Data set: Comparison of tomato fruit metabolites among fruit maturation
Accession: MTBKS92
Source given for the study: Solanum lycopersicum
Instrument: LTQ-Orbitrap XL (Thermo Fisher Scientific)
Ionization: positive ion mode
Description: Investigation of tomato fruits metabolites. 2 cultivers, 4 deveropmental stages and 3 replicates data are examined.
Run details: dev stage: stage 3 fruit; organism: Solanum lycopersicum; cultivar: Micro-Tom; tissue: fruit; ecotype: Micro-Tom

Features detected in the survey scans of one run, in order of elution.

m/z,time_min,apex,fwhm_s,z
160.181,0.69,2.7e5,7,-
271.917,0.69,5.0e4,4,-
307.990,0.69,5.0e4,4,-
337.969,0.71,3.2e5,5,-
410.923,0.71,3.2e5,5,-
270.945,0.71,3.0e5,5,-
269.949,0.71,3.0e5,5,-
353.947,0.71,2.7e5,5,-
398.906,0.71,2.7e5,5,-
216.951,0.71,2.4e5,5,-
312.920,0.71,2.3e5,5,-
280.993,0.71,1.9e5,5,-
283.026,0.71,1.8e5,5,-
400.939,0.71,1.8e5,5,-
257.977,0.71,1.7e5,5,-
329.005,0.71,1.7e5,5,-
426.901,0.71,1.3e5,5,-
357.000,0.71,1.1e5,5,-
111.006,0.71,9.9e4,6,-
578.698,0.71,9.8e4,5,-
578.631,0.71,9.8e4,11,-
219.984,0.71,9.5e4,5,-
300.024,0.71,9.2e4,5,-
372.978,0.71,7.3e4,5,-
102.536,0.71,5.3e4,6,-
198.102,0.71,5.0e4,24,-
173.626,0.71,4.2e4,5,-
218.984,0.72,3.3e5,6,-
216.072,0.72,3.2e5,5,-
188.077,0.72,3.1e5,6,-
152.032,0.72,2.7e5,6,-
143.997,0.72,2.2e5,6,-
140.962,0.72,1.9e5,6,-
211.093,0.72,1.7e5,5,-
187.082,0.72,1.7e5,6,-
327.337,0.72,1.5e5,6,-
130.965,0.72,1.4e5,6,-
142.071,0.72,1.3e5,5,-
562.336,0.72,1.3e5,5,2
146.030,0.72,1.2e5,5,-
149.048,0.72,1.2e5,5,-
189.738,0.72,1.2e5,7,-
189.742,0.72,1.2e5,7,-
119.014,0.72,1.1e5,3,-
189.750,0.72,1.1e5,7,-
189.727,0.72,1.1e5,7,-
102.970,0.72,1.0e5,6,-
189.715,0.72,1.0e5,6,-
189.758,0.72,1.0e5,7,-
578.487,0.72,9.6e4,7,-
189.754,0.72,9.4e4,7,-
189.762,0.72,8.8e4,7,-
181.988,0.72,8.7e4,6,-
189.720,0.72,8.6e4,24,-
456.945,0.72,8.3e4,10,-
117.997,0.72,8.0e4,5,-
189.712,0.72,7.6e4,9,-
129.979,0.72,7.6e4,5,-
189.765,0.72,7.4e4,9,-
578.550,0.72,7.2e4,9,-
112.112,0.72,7.0e4,8,-
189.707,0.72,6.8e4,7,-
189.769,0.72,6.7e4,7,-
127.003,0.72,6.7e4,5,-
578.471,0.72,6.6e4,12,-
160.993,0.72,6.4e4,6,-
189.704,0.72,5.9e4,7,-
189.773,0.72,5.5e4,7,-
658.001,0.72,5.4e4,11,-
189.776,0.72,4.9e4,24,-
149.953,0.72,4.8e4,8,-
795.407,0.72,4.4e4,6,-
189.695,0.72,3.8e4,11,-
130.086,0.74,2.4e5,6,-
198.852,0.74,2.1e5,9,-
189.735,0.74,1.4e5,7,-
578.382,0.74,1.3e5,8,-
189.746,0.74,1.3e5,7,-
327.331,0.74,1.2e5,8,-
189.731,0.74,1.2e5,24,-
189.723,0.74,9.6e4,23,-
472.244,0.74,8.9e4,6,-
680.030,0.74,7.2e4,6,-
578.457,0.74,6.4e4,20,-
346.955,0.74,6.3e4,7,-
198.934,0.74,5.1e4,17,-
578.569,0.74,5.0e4,15,-
189.700,0.74,4.5e4,24,-
578.586,0.74,3.8e4,14,-
176.894,0.79,2.8e5,4,-
429.240,0.79,9.0e4,8,-
578.620,0.79,6.0e4,11,-
394.981,0.81,2.0e5,5,-
143.050,0.81,1.0e5,9,-
249.045,0.83,3.1e5,5,-
224.986,0.83,2.3e5,4,-
171.017,0.83,1.9e5,5,-
403.051,0.83,1.6e5,4,-
188.176,0.83,1.6e5,4,-
122.537,0.83,1.0e5,8,-
265.112,0.86,3.2e5,5,-
266.160,0.86,1.7e5,5,-
327.319,0.86,1.6e5,6,-
578.609,0.86,1.1e5,15,-
179.128,0.86,1.1e5,5,-
175.144,0.86,6.3e4,8,-
246.181,0.86,6.1e4,5,-
189.779,0.86,3.5e4,14,-
201.016,0.87,3.0e5,5,-
258.109,0.87,2.6e5,5,-
323.074,0.87,1.9e5,5,-
353.084,0.87,1.5e5,5,-
322.150,0.87,1.4e5,12,-
284.134,0.87,1.1e5,6,-
546.597,0.87,1.1e5,7,-
142.086,0.87,5.7e4,13,-
266.123,0.89,3.2e5,5,-
156.077,0.89,2.0e5,8,-
696.225,0.89,1.9e5,3,-
818.277,0.89,1.9e5,9,1
307.043,0.89,1.9e5,14,-
293.063,0.89,1.7e5,3,-
518.208,0.89,1.6e5,7,-
707.222,0.89,1.5e5,5,-
129.066,0.89,1.3e5,5,-
462.182,0.89,9.9e4,5,-
578.404,0.89,6.5e4,14,-
191.103,0.91,3.4e5,5,-
187.108,0.91,3.0e5,3,-
460.202,0.91,2.9e5,3,-
148.097,0.91,2.7e5,5,-
101.060,0.91,2.6e5,3,-
362.085,0.91,2.5e5,3,-
260.053,0.91,2.4e5,6,-
351.069,0.91,2.3e5,10,-
335.064,0.91,2.1e5,6,-
255.098,0.91,2.0e5,3,-
232.129,0.91,1.8e5,3,-
276.119,0.91,1.7e5,6,-
432.171,0.91,1.7e5,7,-
728.143,0.91,1.7e5,8,-
346.047,0.91,1.6e5,12,-
123.055,0.91,1.6e5,5,-
337.090,0.91,1.4e5,5,-
114.091,0.91,1.1e5,7,-
219.097,0.91,9.2e4,5,-
101.071,0.91,7.6e4,7,-
186.076,0.91,7.1e4,8,-
176.103,0.91,6.7e4,10,-
609.191,0.91,6.4e4,7,-
162.076,0.93,3.3e5,13,-
136.062,0.93,3.1e5,5,-
136.076,0.93,2.5e5,6,-
377.048,0.93,2.4e5,7,-
703.169,0.93,2.3e5,10,1
238.092,0.93,2.3e5,5,-
222.097,0.93,2.3e5,6,-
188.092,0.93,1.8e5,6,-
475.177,0.93,1.7e5,13,1
218.102,0.93,1.7e5,5,-
690.187,0.93,1.7e5,3,-
144.102,0.93,1.7e5,5,-
175.108,0.93,1.7e5,5,-
456.135,0.93,1.5e5,8,-
170.081,0.93,1.5e5,5,-
146.081,0.93,1.4e5,14,-
206.102,0.93,1.4e5,7,-
122.027,0.93,1.4e5,8,-
245.077,0.93,1.4e5,5,-
381.059,0.93,1.3e5,14,-
349.067,0.93,1.3e5,3,-
309.088,0.93,1.2e5,5,-
174.112,0.93,1.2e5,5,-
263.087,0.93,1.2e5,5,-
664.117,0.93,1.1e5,6,-
706.181,0.93,1.1e5,3,-
307.079,0.93,1.1e5,5,-
513.122,0.93,1.0e5,9,-
128.071,0.93,1.0e5,13,-
241.155,0.93,1.0e5,9,-
631.148,0.93,9.9e4,15,-
162.022,0.93,9.8e4,3,-
578.291,0.93,9.8e4,12,-
310.113,0.93,9.7e4,5,-
158.081,0.93,9.7e4,12,-
448.166,0.93,9.7e4,13,-
144.066,0.93,8.7e4,15,-
470.144,0.93,8.6e4,5,-
233.059,0.93,8.5e4,6,-
705.116,0.93,7.6e4,7,-
324.059,0.93,7.4e4,5,-
271.081,0.93,7.1e4,8,-
645.164,0.93,6.9e4,6,-
386.026,0.93,6.4e4,14,-
578.259,0.93,6.2e4,9,-
406.111,0.93,5.5e4,7,-
140.071,0.93,4.7e4,13,-
198.103,0.93,4.0e4,15,-
120.066,0.95,2.8e5,12,-
326.072,0.95,2.6e5,8,-
363.069,0.95,2.5e5,6,-
133.032,0.95,2.3e5,7,-
279.048,0.95,2.2e5,14,-
261.037,0.95,2.1e5,10,-
393.043,0.95,2.0e5,6,-
522.203,0.95,1.8e5,15,-
296.098,0.95,1.7e5,7,-
364.065,0.95,1.5e5,5,-
109.028,0.95,1.4e5,16,-
783.217,0.95,1.4e5,15,1
113.035,0.95,1.3e5,3,-
342.140,0.95,1.3e5,7,-
683.143,0.95,1.2e5,9,-
441.100,0.95,1.1e5,15,-
314.108,0.95,9.7e4,14,-
327.329,0.95,9.4e4,12,-
765.135,0.95,8.0e4,7,-
1044.383,0.95,7.5e4,13,-
578.317,0.95,6.5e4,9,-
168.066,0.95,6.3e4,12,-
735.160,0.95,6.1e4,6,-
578.135,0.95,4.6e4,10,-
327.117,0.95,4.5e4,18,-
250.038,0.97,1.9e5,6,-
165.055,0.97,1.7e5,5,-
106.050,0.97,1.3e5,7,-
407.043,0.97,9.0e4,6,-
621.180,0.97,8.4e4,10,-
181.071,0.97,7.1e4,16,-
157.013,0.97,6.3e4,9,-
545.130,0.97,6.0e4,13,-
355.087,0.97,5.4e4,8,-
473.105,0.97,5.4e4,11,-
578.491,0.97,4.8e4,8,-
569.084,0.97,4.7e4,9,-
349.089,0.97,4.5e4,6,-
471.090,0.97,4.1e4,6,-
456.949,0.97,3.6e4,15,-
268.946,0.99,3.4e5,11,-
599.058,0.99,2.7e5,13,1
953.179,0.99,2.0e5,7,1
197.081,0.99,1.2e5,15,-
787.103,0.99,1.1e5,8,-
304.150,0.99,1.1e5,16,-
523.187,0.99,1.0e5,14,-
546.135,0.99,9.5e4,9,2
229.155,0.99,8.1e4,8,-
524.197,0.99,6.9e4,7,-
161.044,0.99,6.7e4,13,-
290.095,0.99,6.0e4,14,-
805.187,0.99,5.5e4,7,-
465.109,0.99,5.3e4,8,-
261.009,0.99,5.0e4,9,-
200.032,0.99,4.2e4,8,-
177.095,0.99,4.2e4,7,-
641.109,0.99,3.5e4,8,-
655.097,1.01,1.7e5,12,-
231.002,1.01,1.3e5,10,-
803.090,1.01,1.2e5,7,-
575.130,1.01,1.0e5,12,-
256.030,1.01,6.5e4,7,-
450.122,1.01,6.0e4,9,-
397.064,1.01,4.9e4,11,-
997.213,1.01,4.8e4,8,-
561.047,1.01,4.5e4,8,-
669.154,1.01,3.6e4,9,-
332.074,1.03,1.7e5,7,-
749.147,1.03,1.5e5,12,1
291.084,1.03,1.5e5,15,-
685.240,1.03,1.3e5,16,1
214.071,1.03,8.6e4,6,-
517.003,1.03,8.5e4,12,-
505.007,1.03,6.3e4,16,-
578.356,1.03,5.2e4,15,-
375.077,1.03,4.2e4,7,-
702.266,1.05,3.3e5,14,1
326.116,1.05,3.1e5,18,-
307.102,1.05,1.7e5,19,-
294.118,1.05,1.4e5,13,-
302.039,1.05,1.3e5,16,-
223.118,1.05,1.3e5,15,-
505.176,1.05,9.5e4,14,-
479.079,1.05,7.2e4,12,-
458.110,1.05,6.1e4,11,-
230.102,1.05,4.9e4,8,-
159.029,1.05,4.2e4,11,-
381.064,1.05,4.0e4,7,-
172.985,1.05,3.5e4,11,-
259.081,1.07,1.7e5,18,-
230.985,1.07,1.6e5,4,-
552.177,1.07,1.3e5,16,1
931.186,1.07,1.0e5,11,1
113.023,1.07,7.7e4,11,-
194.081,1.07,7.4e4,11,-
164.063,1.07,7.0e4,14,-
894.293,1.07,6.6e4,13,-
554.124,1.07,5.3e4,12,-
859.116,1.07,4.6e4,11,-
493.044,1.07,4.3e4,12,-
286.113,1.07,4.2e4,13,-
212.092,1.07,4.0e4,11,-
819.053,1.07,3.8e4,10,-
143.034,1.09,1.1e5,24,-
603.072,1.09,7.8e4,16,-
214.011,1.09,7.2e4,13,-
131.034,1.09,7.1e4,11,-
765.123,1.09,5.1e4,12,-
383.066,1.11,1.0e5,13,2
751.135,1.11,6.4e4,12,1
158.045,1.11,6.0e4,10,-
610.219,1.11,4.7e4,11,-
588.062,1.13,4.5e4,11,-
444.986,1.13,4.5e4,15,-
287.052,1.13,4.3e4,11,-
474.218,1.13,4.0e4,11,-
408.030,1.13,3.9e4,16,-
687.047,1.13,3.8e4,13,-
426.009,1.13,3.8e4,11,-
427.017,1.15,2.7e5,15,1
619.044,1.15,1.3e5,16,1
337.062,1.15,5.4e4,13,-
349.025,1.17,9.2e4,10,-
476.936,1.17,5.2e4,12,-
607.080,1.17,4.4e4,14,-
325.043,1.19,1.2e5,10,-
351.014,1.19,1.2e5,8,-
175.060,1.19,8.4e4,9,-
291.020,1.19,7.2e4,6,-
682.240,1.19,5.8e4,13,-
293.008,1.19,5.5e4,5,-
330.139,1.19,4.9e4,23,-
171.065,1.19,4.1e4,10,-
380.975,1.19,4.0e4,8,-
163.133,1.19,4.0e4,10,-
417.062,1.19,3.6e4,11,-
810.415,1.21,2.6e5,14,2
322.113,1.21,9.5e4,8,-
369.011,1.21,9.2e4,8,-
397.056,1.21,8.2e4,11,-
229.975,1.21,8.1e4,8,-
305.087,1.21,5.7e4,13,-
428.037,1.21,4.6e4,21,-
322.970,1.21,4.2e4,5,-
287.076,1.21,4.2e4,10,-
189.076,1.21,4.0e4,13,-
1119.726,1.21,3.9e4,12,-
183.005,1.21,3.8e4,7,-
204.123,1.21,3.7e4,12,-
287.980,1.23,1.6e5,13,-
141.959,1.23,7.4e4,7,-
300.024,1.23,5.2e4,8,-
569.044,1.23,4.6e4,7,-
141.018,1.26,2.3e5,7,-
300.129,1.26,7.1e4,5,-
256.082,1.28,1.3e5,7,-
492.192,1.28,5.4e4,7,-
219.097,1.28,3.8e4,8,-
324.049,1.30,3.0e5,4,-
238.092,1.30,2.7e5,7,-
664.116,1.30,2.6e5,5,1
139.003,1.30,2.5e5,9,-
372.114,1.30,2.4e5,7,-
332.562,1.30,2.2e5,4,-
148.043,1.30,2.1e5,5,-
309.088,1.30,1.9e5,5,-
356.119,1.30,1.9e5,7,-
339.092,1.30,1.8e5,7,-
324.059,1.30,1.8e5,5,-
263.087,1.30,1.7e5,5,-
136.062,1.30,1.7e5,7,-
162.022,1.30,1.5e5,5,-
104.053,1.30,1.4e5,4,-
233.059,1.30,1.3e5,5,-
256.129,1.30,1.3e5,5,-
282.120,1.30,1.3e5,5,-
151.062,1.30,1.2e5,5,-
239.112,1.30,1.2e5,5,-
349.067,1.30,1.2e5,4,-
482.107,1.30,1.1e5,5,-
123.047,1.30,1.1e5,7,-
172.060,1.30,1.1e5,7,-
160.060,1.30,1.0e5,5,-
189.123,1.30,9.9e4,5,-
152.054,1.30,9.7e4,5,-
337.076,1.30,9.5e4,8,-
247.092,1.30,9.4e4,4,-
330.118,1.30,9.3e4,4,-
211.058,1.30,8.4e4,5,-
556.092,1.30,7.7e4,5,-
344.134,1.30,7.6e4,8,-
500.118,1.30,6.6e4,5,-
218.102,1.30,6.5e4,5,-
256.139,1.30,6.0e4,5,-
111.008,1.30,5.7e4,5,-
436.985,1.30,5.4e4,16,-
175.026,1.30,4.6e4,8,-
107.070,1.30,3.7e4,32,-
189.721,1.30,3.6e4,35,-
385.061,1.32,3.3e5,5,-
332.134,1.32,2.7e5,5,-
